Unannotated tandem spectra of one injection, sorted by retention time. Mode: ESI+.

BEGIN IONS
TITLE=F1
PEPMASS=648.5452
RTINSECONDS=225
220.9406 91
227.1291 74
239.0668 84
332.1801 93
336.2250 81
337.1998 77
359.0222 90
379.1578 70
431.9623 82
445.4187 74
504.1902 90
538.3384 100
605.4197 88
609.0922 82
635.0003 77
637.8665 77
646.1194 86
646.3925 90
END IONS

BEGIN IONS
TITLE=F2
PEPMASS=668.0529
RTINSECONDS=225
113.0552 31
133.0857 100
161.1019 35
176.0456 31
249.1081 34
250.1111 41
253.1461 36
283.1725 31
294.7700 34
351.1710 31
353.2622 33
395.1657 30
457.1395 31
485.3021 34
604.3480 31
619.4432 38
659.8760 35
665.3326 64
END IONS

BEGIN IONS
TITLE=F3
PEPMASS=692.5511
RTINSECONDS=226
102.0662 62
155.0953 58
177.1111 61
179.0680 60
193.0815 48
301.0996 64
303.1193 47
350.9771 54
477.0704 64
512.1922 47
547.1224 51
572.0291 50
650.8773 56
670.6191 69
681.3992 67
689.9048 94
689.9623 54
690.4166 100
END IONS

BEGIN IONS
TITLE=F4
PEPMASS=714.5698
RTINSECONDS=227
158.0780 77
195.1188 82
309.0752 84
440.9824 75
494.3069 79
549.1344 75
598.1368 91
619.1902 80
650.1613 79
667.6843 100
697.8746 77
703.4891 79
711.3320 77
711.8096 82
711.9218 82
711.9742 95
712.2451 80
712.4274 80
END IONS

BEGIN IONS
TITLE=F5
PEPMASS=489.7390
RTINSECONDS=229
113.0571 41
133.0849 72
155.0964 45
168.1035 48
177.1030 47
190.0986 52
195.1187 42
200.1283 49
221.1402 54
243.1515 100
287.1672 43
309.1863 44
315.9728 45
348.1012 41
353.2281 45
359.2216 41
371.2296 46
483.9698 46
END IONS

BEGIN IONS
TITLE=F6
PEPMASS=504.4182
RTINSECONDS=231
133.0848 76
155.0972 29
166.0256 31
177.1137 42
190.1261 28
199.1267 68
206.7978 30
210.1042 31
221.1343 100
222.1429 29
243.1482 47
254.1378 43
265.1677 58
276.1614 29
279.8439 71
380.8991 34
444.1930 31
502.6630 29
END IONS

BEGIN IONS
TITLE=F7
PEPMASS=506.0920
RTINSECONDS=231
155.0993 87
177.1103 71
178.1107 35
199.1216 32
221.1363 100
222.1425 36
243.1564 60
265.1628 82
280.1703 32
287.0292 33
309.1883 94
315.2131 38
322.2086 38
340.2112 35
353.2227 38
363.1281 32
455.1335 33
504.2910 57
END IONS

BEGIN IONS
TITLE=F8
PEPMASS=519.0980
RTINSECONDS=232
133.0843 58
146.0972 59
155.0990 69
177.1118 58
199.1239 60
221.1367 63
222.2467 67
243.1473 87
265.1673 69
276.1549 60
278.8297 76
301.8492 68
309.1937 100
340.2061 63
340.7090 70
353.2147 86
384.2306 64
505.9653 58
END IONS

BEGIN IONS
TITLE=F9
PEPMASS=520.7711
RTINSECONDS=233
116.0706 26
133.0881 49
155.0997 25
177.1124 83
178.1133 27
190.1168 40
199.1244 98
219.1233 26
221.1382 75
243.1519 66
265.1646 100
283.1756 29
295.1764 27
407.1284 26
424.6610 25
485.2994 26
491.2900 26
492.9938 26
END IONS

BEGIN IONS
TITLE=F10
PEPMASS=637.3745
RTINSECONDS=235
132.0567 100
135.0852 78
178.7964 87
188.0821 85
212.1279 80
216.0816 83
382.9638 78
395.1336 83
443.2456 76
459.1620 74
463.1186 94
476.0925 78
481.1812 91
540.8984 76
572.6425 83
578.1503 81
612.1300 76
619.2048 85
END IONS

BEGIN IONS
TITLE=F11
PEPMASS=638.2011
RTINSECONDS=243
124.0821 55
133.0865 58
174.9094 65
189.0521 52
221.1357 60
243.1416 71
270.1436 53
276.1515 60
288.0750 65
321.0865 69
353.2057 52
435.1645 100
455.9572 64
502.6808 65
503.3189 64
583.5549 62
611.7266 64
635.3962 62
END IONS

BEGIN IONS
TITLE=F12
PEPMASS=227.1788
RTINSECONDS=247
91.0208 87
97.0613 68
115.9655 63
126.9554 37
135.9676 73
145.9468 48
164.1515 77
167.0654 68
168.8653 38
179.0651 97
186.9513 70
187.9183 62
191.0929 50
201.0525 58
208.1675 63
209.0469 77
209.1793 100
225.1091 35
END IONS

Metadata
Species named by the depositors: Homo sapiens
Acquired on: maXis
Study: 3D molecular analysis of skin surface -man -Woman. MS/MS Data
